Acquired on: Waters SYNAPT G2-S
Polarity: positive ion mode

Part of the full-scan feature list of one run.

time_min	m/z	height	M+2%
4.27	243.060	2.2e3	-
4.27	369.115	1.6e3	-
4.27	185.097	1.3e3	-
4.27	383.168	9.8e2	-
4.27	499.214	9.5e2	-
4.27	309.165	9.2e2	-
4.27	100.957	6.0e2	-
4.27	211.111	6.0e2	-
4.35	247.133	3.4e3	-
4.35	180.102	2.7e3	-
4.35	283.153	2.5e3	-
4.35	283.093	2.3e3	-
4.35	229.155	1.7e3	-
4.35	249.148	1.2e3	-
4.35	232.097	1.1e3	-
4.41	229.086	3.5e3	-
4.41	193.122	3.3e3	-
4.41	297.130	3.1e3	-
4.41	294.169	2.8e3	-
4.41	469.203	2.5e3	-
4.41	261.111	1.6e3	-
4.41	235.169	1.4e3	-
4.41	353.192	5.0e2	-
4.41	471.218	4.4e2	-
4.49	175.112	3.2e3	-
4.49	407.130	3.0e3	-
4.49	165.128	2.5e3	-
4.49	339.177	1.9e3	-
4.49	311.185	4.6e2	-
4.54	316.211	3.6e3	-
4.54	405.245	3.3e3	-
4.54	450.174	2.7e3	-
4.54	387.162	2.0e3	-
4.54	412.232	1.6e3	-
4.60	151.076	3.6e3	-
4.60	273.109	2.0e3	-
4.60	193.159	8.6e2	-
4.68	229.141	1.8e3	-
4.68	239.059	1.5e3	-
4.68	314.197	1.2e3	-
